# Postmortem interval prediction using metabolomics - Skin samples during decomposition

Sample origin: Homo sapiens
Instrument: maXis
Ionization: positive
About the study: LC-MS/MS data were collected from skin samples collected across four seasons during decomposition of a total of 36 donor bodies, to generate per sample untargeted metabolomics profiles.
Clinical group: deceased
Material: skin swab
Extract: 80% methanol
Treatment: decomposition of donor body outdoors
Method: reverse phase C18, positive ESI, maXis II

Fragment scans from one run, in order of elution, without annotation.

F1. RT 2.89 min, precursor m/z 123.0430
    104.9881|11
    123.0436|100

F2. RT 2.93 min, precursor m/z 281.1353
    85.1060|44
    99.0499|34
    107.0449|62
    111.1135|37
    118.0845|36
    155.0874|35
    163.0777|85
    163.1461|35
    167.1495|40
    177.1345|40
    183.0829|49
    207.1000|58
    237.1935|53
    247.2270|100
    259.0913|44
    263.2419|49
    265.1537|54
    265.2461|57

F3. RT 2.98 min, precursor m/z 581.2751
    266.1252|1
    267.1559|100
    268.1565|12
    269.1629|2
    299.0906|1
    335.1240|1
    335.1543|1
    337.1034|12
    338.1190|2
    339.0867|1
    339.1501|1

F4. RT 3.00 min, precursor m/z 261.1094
    97.0860|4
    97.1030|12
    107.0952|4
    122.1086|4
    125.0948|19
    153.0907|5
    171.1048|15
    178.0751|4
    189.0583|4
    189.1107|38
    209.0382|4
    209.1475|4
    214.0954|3
    227.0864|15
    227.1284|75
    227.1628|8
    245.1371|100
    261.1078|90

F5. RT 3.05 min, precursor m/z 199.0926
    95.0907|89
    97.0585|76
    107.0848|88
    109.0558|68
    109.1031|68
    125.0887|81
    134.1037|68
    153.0919|44
    170.1353|67
    171.0988|58
    179.0606|74
    180.1735|82
    181.1520|51
    182.0672|65
    197.0796|100

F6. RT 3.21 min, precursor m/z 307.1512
    92.0457|10
    99.0433|7
    121.0658|7
    121.0812|7
    143.0756|6
    158.0976|8
    168.8655|6
    183.1053|17
    191.0709|8
    213.0963|13
    220.1284|6
    240.0708|6
    246.1434|12
    251.0746|9
    259.0332|9
    287.1540|11
    305.2492|6
    307.1543|100

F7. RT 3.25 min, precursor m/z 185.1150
    96.1158|4
    97.0311|9
    99.0706|7
    109.0519|5
    113.9638|9
    138.1051|8
    153.0559|4
    161.1060|11
    163.1163|8
    166.0942|4
    167.1224|14
    168.1427|6
    179.9808|9
    181.1309|11
    185.1114|100

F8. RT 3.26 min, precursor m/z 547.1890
    181.0447|2
    182.0533|1
    185.0808|1
    233.0753|14
    234.0773|1
    335.1266|2
    335.1800|2
    337.0158|1
    337.1035|100
    337.1617|3
    338.1033|22
    339.1108|5

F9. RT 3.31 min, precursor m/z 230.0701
    94.0450|20
    105.0182|35
    105.0353|100
    137.0922|14
    146.8186|14
    149.0472|11
    151.0698|13
    160.9919|18
    168.1350|15
    177.1370|12
    178.9869|10
    193.1239|15
    197.0116|25
    207.0531|27
    212.0993|35
    213.1087|15
    215.0026|14
    230.0693|19

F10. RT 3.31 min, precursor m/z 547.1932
    233.0764|14
    234.0834|2
    335.1474|1
    337.1029|100
    337.1984|2
    338.1082|21
    339.1071|2

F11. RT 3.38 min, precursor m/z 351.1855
    99.0415|15
    147.0607|18
    162.0662|15
    180.0618|16
    185.1910|15
    195.0713|15
    199.0753|16
    207.1073|18
    210.0677|16
    225.0856|15
    285.0652|18
    291.1570|18
    321.2089|20
    333.2080|75
    334.2194|18
    335.2289|16
    349.1652|89
    349.1982|100

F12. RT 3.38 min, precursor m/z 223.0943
    95.0826|42
    107.0726|51
    136.0738|46
    159.1191|39
    161.1379|14
    163.0402|17
    197.1464|49
    205.1140|100
    207.0999|73
    221.0676|36

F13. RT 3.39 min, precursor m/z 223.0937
    142.0926|6
    147.0692|5
    161.0041|4
    162.0611|3
    164.0750|4
    164.1008|3
    165.0249|4
    171.0697|8
    181.0731|3
    183.0848|7
    198.9822|6
    218.0655|4
    223.0923|100

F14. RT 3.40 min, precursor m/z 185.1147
    94.0692|15
    95.0517|15
    97.0430|13
    105.0679|13
    111.0465|6
    121.1001|10
    135.0806|19
    145.1057|11
    160.9440|12
    161.1022|19
    166.0968|9
    167.1178|18
    169.1163|10
    185.1119|100

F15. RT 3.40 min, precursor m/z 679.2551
    103.0541|3
    183.0693|3
    249.1073|4
    335.1657|5
    337.1034|56
    337.1534|4
    337.2003|5
    338.1038|10
    339.0905|3
    339.1808|5
    351.1016|3
    351.1908|4
    363.1690|7
    365.1319|100
    366.1343|21
    367.1364|5
    367.2084|6
    415.0564|3

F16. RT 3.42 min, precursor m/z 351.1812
    95.0486|8
    131.0948|9
    165.1293|7
    218.1031|8
    223.0746|7
    235.0927|100
    236.0901|10
    247.0789|9
    277.0967|7
    292.1303|8
    293.0180|9
    293.1391|27
    331.1125|14
    333.1960|19
    334.1866|13
    349.1252|15
    349.1605|13
    349.2076|8

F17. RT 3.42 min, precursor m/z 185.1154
    81.0598|59
    95.0876|54
    111.1221|54
    121.0988|54
    145.1134|29
    160.9664|48
    163.1191|53
    167.0637|43
    167.1114|56
    169.0901|38
    171.0636|37
    179.9821|65
    181.1007|100
    181.1284|48

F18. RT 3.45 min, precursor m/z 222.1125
    113.0909|63
    151.0786|61
    159.0701|67
    159.1097|51
    161.0226|56
    175.0180|95
    175.1414|20
    176.1110|100
    177.9571|36
    186.1665|90
    188.0770|55
    197.0170|50
    200.9819|94
    204.1036|82
    206.9942|43
    219.0624|58

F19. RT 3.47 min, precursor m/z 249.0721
    123.1228|20
    128.9911|14
    129.0493|57
    130.0562|22
    135.0700|20
    167.0268|14
    184.9503|29
    185.1103|16
    188.1262|26
    191.0952|15
    194.9692|13
    214.9867|20
    247.0762|8
    247.1266|19
    249.0692|100

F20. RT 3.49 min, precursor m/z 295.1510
    95.0923|9
    125.0560|8
    131.9761|6
    135.0780|5
    149.1230|6
    164.1247|7
    191.0168|6
    193.1291|6
    202.1056|6
    209.1080|7
    215.0230|8
    221.0776|6
    231.0996|6
    277.1177|6
    285.0788|6
    293.1433|6
    293.2409|6
    295.1525|100

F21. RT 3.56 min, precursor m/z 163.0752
    101.0990|52
    105.0239|59
    105.0387|100
    122.1032|73
    145.0638|60

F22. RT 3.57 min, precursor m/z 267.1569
    95.0513|5
    127.0593|6
    131.0255|6
    149.1002|6
    169.0534|15
    170.0584|12
    172.1342|6
    175.0754|6
    179.1066|8
    185.1219|7
    193.0898|5
    203.1378|5
    233.1886|7
    243.0894|5
    245.0325|10
    249.1305|8
    261.0966|9
    267.1533|100

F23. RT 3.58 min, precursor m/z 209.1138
    99.0421|9
    105.0290|22
    149.0595|58
    153.0928|8
    163.0066|7
    175.1105|6
    181.1264|4
    182.1141|12
    185.0743|4
    193.0877|3
    193.1066|5
    209.1166|100

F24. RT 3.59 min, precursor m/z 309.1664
    93.0710|14
    98.9775|14
    105.0341|19
    127.1104|15
    147.0719|14
    163.0946|17
    173.1038|15
    179.0342|15
    195.1388|19
    206.1217|17
    211.0232|15
    219.1704|15
    221.1051|15
    229.0724|17
    275.1884|18
    291.1797|26
    305.0266|15
    309.1646|100

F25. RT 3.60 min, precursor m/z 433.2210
    107.0463|56
    160.0742|15
    172.1374|16
    173.0557|18
    179.0738|15
    187.1091|34
    189.1326|16
    245.1399|22
    248.9696|15
    268.1245|20
    307.1697|100
    319.1803|18
    349.1782|37
    362.1998|16
    379.1927|15
    431.2103|21
    431.2457|22
    433.2147|50

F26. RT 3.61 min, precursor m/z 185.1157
    85.0287|16
    96.0964|19
    101.0526|5
    111.0466|17
    116.0571|22
    121.0878|12
    139.1074|13
    142.9534|15
    148.1240|13
    167.1065|24
    181.1139|18
    185.1129|100

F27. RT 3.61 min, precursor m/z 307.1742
    86.1018|56
    135.0346|42
    135.0736|47
    147.1039|43
    159.0876|50
    163.1026|46
    163.1497|40
    189.0530|43
    207.1336|69
    209.1589|40
    223.1327|49
    275.0781|41
    281.1015|43
    290.1349|50
    291.1914|73
    292.2015|47
    305.0900|100
    305.1383|56

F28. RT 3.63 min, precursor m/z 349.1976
    107.0513|8
    145.1049|8
    149.1247|8
    164.0800|7
    165.0520|8
    181.0273|7
    181.0521|7
    189.0265|8
    249.0991|8
    251.1069|7
    283.0697|7
    287.0274|8
    304.1076|8
    311.1954|9
    334.2114|8
    347.1624|18
    347.2014|12
    349.1978|100

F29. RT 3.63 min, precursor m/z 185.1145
    83.0500|17
    125.0933|13
    139.1165|3
    141.1330|7
    145.1047|3
    149.0768|9
    163.0821|11
    163.1114|17
    167.1002|14
    181.1297|15
    185.1121|100

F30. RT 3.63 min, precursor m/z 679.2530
    181.0559|4
    335.1519|3
    336.1685|3
    337.1045|53
    338.1100|14
    343.1045|2
    351.2207|3
    363.1788|5
    365.0564|4
    365.1368|100
    365.2000|3
    366.1340|18
    366.1948|3
    367.1284|4
    367.1760|3
    367.2319|3
    368.1882|4
    395.1728|3

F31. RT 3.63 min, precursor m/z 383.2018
    190.1340|19
    200.2137|17
    204.1143|16
    209.0919|16
    237.1537|15
    239.0876|17
    246.1299|18
    247.0360|16
    261.0443|15
    268.1606|15
    311.0304|23
    337.1670|18
    363.2171|14
    365.2010|16
    381.1361|31
    381.1923|60
    381.2220|42
    383.1979|100

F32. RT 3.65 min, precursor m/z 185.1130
    93.0436|10
    97.9956|6
    127.0982|6
    137.0772|5
    138.0587|9
    139.0781|5
    156.1069|6
    157.1222|5
    162.0932|3
    163.1142|13
    167.1079|7
    169.0923|6
    181.1303|11
    181.9450|10
    185.1131|100

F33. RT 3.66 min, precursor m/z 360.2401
    101.0488|16
    124.1000|15
    163.0724|100
    164.0754|28
    167.1078|25
    170.0714|15
    231.0575|14
    246.1695|27
    257.1536|14
    286.2178|23
    311.2244|14
    323.1710|17
    323.2061|20
    327.1183|16
    327.1806|18
    340.2493|37
    341.2011|16
    344.2293|18

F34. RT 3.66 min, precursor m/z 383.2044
    96.0558|29
    111.0890|31
    165.0813|33
    170.1223|32
    203.1419|26
    211.0910|34
    219.0933|28
    221.1319|31
    263.1265|28
    317.1712|24
    337.1717|24
    347.2241|61
    363.2475|25
    365.1572|29
    367.1500|41
    381.1291|71
    381.1515|44
    381.1916|100

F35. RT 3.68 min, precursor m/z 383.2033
    93.0729|17
    99.0474|16
    123.0391|16
    129.0625|16
    176.1574|19
    182.1056|17
    193.0829|17
    207.1069|17
    225.1111|18
    301.1347|18
    350.0168|16
    356.2114|20
    361.2424|18
    365.2792|15
    366.2579|25
    381.1475|52
    381.2025|66
    383.2049|100

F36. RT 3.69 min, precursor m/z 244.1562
    93.0719|9
    97.0314|10
    101.0588|9
    109.0561|9
    141.0923|13
    163.0836|9
    181.1230|8
    192.0066|9
    192.1592|9
    209.1545|31
    210.1279|9
    225.1445|12
    226.1101|13
    226.1542|9
    226.2202|11
    227.1260|100
    228.1117|9
    229.1217|8

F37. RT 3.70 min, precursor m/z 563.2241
    178.1232|4
    233.0778|8
    249.0207|4
    249.0741|8
    249.1103|26
    251.1759|5
    261.1131|5
    335.2014|5
    337.1012|100
    337.1934|4
    338.1112|15
    340.1325|4
    352.1767|4
    356.1525|3
    365.1373|12
    513.1377|4
    560.2603|4
    561.4148|4

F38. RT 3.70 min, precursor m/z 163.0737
    98.0064|42
    105.0369|100
    139.9793|38

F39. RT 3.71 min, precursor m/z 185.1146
    117.0711|12
    127.0749|9
    127.0903|10
    139.1033|8
    143.0956|12
    144.1344|11
    163.0949|9
    163.1156|63
    167.0719|10
    167.1277|13
    168.0812|17
    181.1234|24
    185.1124|100

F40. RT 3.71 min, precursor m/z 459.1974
    89.0625|23
    213.1030|11
    233.0748|100
    249.0809|19
    249.1091|30
    251.0724|14
    253.1459|10
    261.1034|15
    297.1000|11
    319.1151|10
    395.3027|10
    411.2072|11
    421.2162|12
    423.1794|11
    430.1008|11
    446.0923|10
    456.1999|14
    457.2556|15

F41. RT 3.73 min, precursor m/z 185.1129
    86.0715|6
    95.0861|10
    107.0815|11
    109.0705|10
    109.0992|9
    110.0723|11
    127.1057|12
    161.0913|8
    163.1112|2
    166.9912|6
    181.1256|9
    182.2000|3
    185.1129|100

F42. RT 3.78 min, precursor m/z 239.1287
    99.0386|25
    105.0083|31
    105.0340|31
    117.0934|91
    155.0454|25
    159.1119|27
    163.0583|40
    163.0753|74
    164.0798|21
    164.1066|32
    181.0526|22
    182.1120|31
    190.9852|21
    192.9732|10
    220.0915|19
    231.0977|26
    237.1133|22
    239.1313|100

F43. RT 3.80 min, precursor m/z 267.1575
    95.0843|20
    96.0335|14
    111.0782|13
    127.1126|14
    133.1164|12
    171.0986|14
    183.0730|13
    189.0936|12
    207.1419|16
    208.1474|11
    210.1008|11
    221.1435|15
    223.1364|39
    231.1257|16
    248.1759|11
    249.1269|21
    265.1010|13
    267.1556|100

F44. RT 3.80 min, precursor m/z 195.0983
    85.0652|14
    123.1156|10
    149.1401|8
    167.9680|12
    179.1068|8
    187.1117|14
    192.0773|9
    195.0983|100

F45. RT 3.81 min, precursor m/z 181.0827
    97.9718|8
    104.9892|7
    107.0564|9
    109.0689|8
    117.0965|9
    135.1186|9
    137.0594|7
    159.9675|13
    163.0794|6
    177.9698|14
    181.0811|100

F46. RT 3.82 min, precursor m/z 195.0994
    139.0816|10
    145.0137|11
    153.9564|3
    161.1132|7
    165.1284|7
    177.0930|10
    185.0427|10
    195.0959|100

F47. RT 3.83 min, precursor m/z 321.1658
    149.1236|27
    163.0427|37
    182.1582|38
    188.1171|31
    189.0792|26
    193.0811|37
    203.0630|100
    218.1543|25
    237.1515|45
    261.0888|29
    262.1195|33
    263.1362|32
    275.1545|25
    286.1726|24
    303.1901|30
    305.1762|25
    319.1509|50
    319.2126|58

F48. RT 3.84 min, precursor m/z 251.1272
    96.0931|15
    130.0740|10
    149.1372|9
    163.0954|11
    177.0939|11
    226.0360|8
    232.0992|11
    233.1831|10
    234.1551|10
    235.1489|13
    237.0878|11
    241.0267|9
    247.0838|13
    248.1120|6
    251.1249|100

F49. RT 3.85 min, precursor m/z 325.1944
    91.0589|16
    119.0891|22
    125.0572|14
    129.0741|14
    129.0931|16
    141.0891|13
    159.1167|13
    177.0947|14
    183.0960|15
    205.0455|14
    215.1060|15
    265.2541|22
    268.1277|16
    283.2544|22
    289.1771|22
    307.1808|31
    323.1888|29
    325.1954|100

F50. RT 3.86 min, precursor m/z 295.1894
    99.0834|23
    127.1112|22
    149.1005|23
    163.1118|25
    173.0915|23
    179.1111|22
    183.1406|69
    191.0984|36
    192.1213|23
    209.1151|100
    216.0721|29
    219.1745|22
    224.0853|22
    241.1541|24
    243.2135|22
    268.0245|35
    277.1744|40
    293.1580|23

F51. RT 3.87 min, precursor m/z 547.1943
    95.0520|2
    233.0770|19
    234.0899|3
    235.0910|3
    255.1392|3
    267.0948|3
    277.1788|3
    305.1764|3
    321.1685|2
    333.1358|3
    335.1806|7
    337.1030|100
    337.1911|3
    338.1101|23
    339.1157|3
    427.1941|3
    435.0957|2
    523.1255|2

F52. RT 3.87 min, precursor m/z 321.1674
    106.0261|56
    119.0887|70
    135.0766|64
    163.1101|64
    167.0920|66
    177.0816|54
    203.0536|61
    207.1066|58
    210.1271|50
    219.0195|55
    223.1552|50
    277.1835|49
    279.0214|53
    283.0796|51
    303.1711|83
    304.1939|51
    305.1786|100
    319.1515|77

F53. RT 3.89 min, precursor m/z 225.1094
    81.0350|52
    109.0927|60
    137.0938|63
    154.1293|78
    161.1078|88
    164.0753|62
    165.1241|57
    170.9590|46
    181.9566|58
    189.1224|69
    189.1676|43
    198.1920|41
    199.0206|77
    207.0979|70
    207.1412|100
    208.1088|53
    209.1064|59
    215.0144|52

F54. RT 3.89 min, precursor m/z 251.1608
    92.0582|8
    95.0047|5
    98.9742|6
    120.0877|6
    154.0255|6
    155.1041|7
    168.1053|6
    191.0593|7
    191.1074|7
    207.1062|4
    210.1288|5
    211.0740|5
    214.1656|4
    215.1125|5
    232.1272|5
    237.0979|4
    249.1512|7
    251.1575|100

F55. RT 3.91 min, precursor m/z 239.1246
    105.0370|82
    121.0420|30
    121.1008|21
    127.0700|19
    133.0986|26
    163.0322|37
    163.0726|100
    164.0711|46
    222.1336|21
    222.1501|20
    237.0988|32
    237.2106|17

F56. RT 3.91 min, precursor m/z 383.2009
    169.1051|22
    171.1007|21
    177.0497|24
    213.0762|22
    237.1561|23
    247.0807|20
    249.1289|21
    259.0883|37
    259.1295|68
    265.1505|34
    316.2128|20
    323.1635|20
    347.2213|23
    367.2778|21
    381.1323|31
    381.1623|55
    381.1912|46
    383.1992|100

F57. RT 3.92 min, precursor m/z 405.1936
    124.0395|11
    125.0853|11
    165.0173|12
    195.0340|11
    207.1359|22
    218.1460|14
    227.0901|14
    227.1291|22
    241.1317|13
    244.1002|11
    245.1303|11
    339.2073|22
    385.2088|11
    387.0928|11
    387.1964|14
    403.1659|15
    403.2367|14
    405.1879|100

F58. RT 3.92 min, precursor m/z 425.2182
    97.0610|7
    125.0394|7
    135.1216|8
    171.0868|8
    180.9922|11
    181.0094|8
    181.9793|7
    189.1238|7
    209.0828|10
    224.1478|10
    239.1258|10
    313.1364|8
    351.2051|10
    405.1630|12
    409.2596|10
    423.1955|33
    423.2412|43
    425.2141|100

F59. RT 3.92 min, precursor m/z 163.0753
    105.0343|49
    131.9751|15
    163.0718|100

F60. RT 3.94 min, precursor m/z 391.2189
    93.0580|13
    107.0905|14
    149.0259|14
    175.0956|40
    189.1183|13
    203.1275|44
    217.1431|13
    227.1125|17
    231.1227|39
    245.1193|18
    245.1389|32
    335.2487|14
    355.1939|21
    373.1592|13
    373.2169|100
    374.2214|44
    375.2335|13
    389.1937|62

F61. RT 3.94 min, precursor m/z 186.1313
    77.0029|13
    111.0827|37
    117.0718|26
    125.0969|18
    127.0899|12
    145.1034|36
    155.0931|21
    161.1085|22
    163.0650|25
    163.1133|100
    164.0907|15
    167.1298|13
    167.1615|17
    169.1239|19
    181.0019|16
    181.0425|21
    181.1238|57
    182.1349|15

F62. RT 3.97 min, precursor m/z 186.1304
    93.0359|20
    97.0943|25
    105.0275|14
    107.0870|28
    111.0478|4
    111.0663|20
    116.9600|13
    125.9676|14
    134.9865|17
    140.0693|25
    145.0952|20
    163.1133|100
    164.1164|17
    167.1116|16
    170.0548|17
    181.1214|46

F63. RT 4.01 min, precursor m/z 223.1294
    86.0305|9
    97.0347|7
    109.1278|2
    113.0292|9
    120.0819|7
    121.0951|12
    147.0775|7
    160.0660|12
    167.1099|7
    200.0486|6
    200.9825|2
    205.1134|5
    207.1348|10
    207.2066|5
    217.0725|7
    219.0895|5
    223.1265|100

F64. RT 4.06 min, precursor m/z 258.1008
    103.0749|41
    119.0897|39
    139.0710|46
    143.0988|33
    153.0682|43
    159.1036|38
    161.0829|40
    163.0729|100
    164.0743|97
    165.0507|41
    188.9979|36
    189.1094|41
    191.0540|37
    207.0993|38
    215.0220|47
    239.1809|42
    240.1587|37
    258.0977|49

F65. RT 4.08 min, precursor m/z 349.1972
    163.0768|8
    167.0983|5
    189.1112|5
    190.1093|4
    195.0792|4
    197.1334|7
    211.1297|4
    214.0888|5
    215.1414|15
    229.1702|4
    244.1677|4
    293.2132|14
    315.0711|4
    325.1354|4
    347.1598|5
    347.1945|8
    347.2477|6
    349.1996|100

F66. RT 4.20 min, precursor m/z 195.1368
    91.0466|77
    93.0684|71
    96.0900|50
    107.0817|87
    117.0667|76
    123.1158|57
    133.0936|100
    137.0966|35
    149.1156|79
    149.1288|90
    168.0895|80
    179.1094|61

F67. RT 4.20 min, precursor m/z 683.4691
    203.0605|4
    247.0836|6
    337.0706|8
    337.1032|12
    338.1048|8
    351.2104|23
    352.2194|8
    353.2282|100
    354.2126|15
    354.2334|12
    355.2339|4
    365.0993|6
    365.1322|9
    366.1267|13
    367.1714|5
    367.2102|9
    369.1931|4
    387.2015|5

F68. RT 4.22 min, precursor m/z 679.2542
    261.0842|5
    273.1337|5
    337.0448|9
    337.1068|61
    338.1099|18
    339.1137|9
    349.1977|8
    351.2111|37
    352.2131|6
    353.2303|18
    363.2058|5
    365.0452|5
    365.1339|100
    365.1980|4
    366.1400|38
    367.1294|6
    367.1455|7
    368.2142|5

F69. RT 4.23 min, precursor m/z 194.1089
    127.0794|69
    133.0934|53
    157.8321|94
    159.1250|100
    175.0688|67
    175.9206|55
    177.1621|51
    189.0245|81

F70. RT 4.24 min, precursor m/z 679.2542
    141.0872|3
    303.1893|3
    337.1049|61
    338.0978|12
    339.1125|4
    349.2000|4
    351.1684|4
    351.2137|14
    365.1353|100
    365.1895|7
    366.1161|11
    366.1386|11
    367.1389|6
    367.2060|5
    368.1398|4
    387.1922|4
    634.3486|4
    677.2480|4

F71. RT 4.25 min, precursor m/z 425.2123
    127.1155|25
    147.0819|28
    163.0723|27
    167.0764|33
    187.0819|31
    197.1223|30
    208.0782|34
    224.0941|27
    234.1522|36
    235.0559|26
    237.0521|36
    295.1498|26
    335.0547|26
    375.2437|28
    405.1893|33
    409.2202|34
    423.1960|32
    423.2444|100

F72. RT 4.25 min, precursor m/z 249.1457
    91.0579|9
    119.0872|10
    124.0775|9
    155.0928|10
    159.1081|11
    184.0813|9
    185.0569|8
    205.0255|8
    207.0502|9
    207.0984|7
    207.1199|10
    213.1217|15
    217.0658|13
    222.0839|8
    222.1266|7
    233.0242|9
    233.1561|11
    249.1441|100

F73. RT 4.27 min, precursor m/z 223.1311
    95.0910|5
    97.0313|8
    163.1389|7
    181.0598|7
    183.0242|9
    187.1281|8
    207.1062|8
    207.1420|4
    223.1283|100

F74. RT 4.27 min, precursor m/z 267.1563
    83.0863|6
    93.0747|8
    95.0892|7
    107.0881|7
    123.0375|8
    127.0940|13
    133.0757|11
    163.0316|6
    183.0806|9
    195.0880|6
    209.1451|7
    215.1212|6
    233.2366|9
    248.1793|8
    249.1503|7
    251.2006|13
    265.2163|6
    267.1527|100
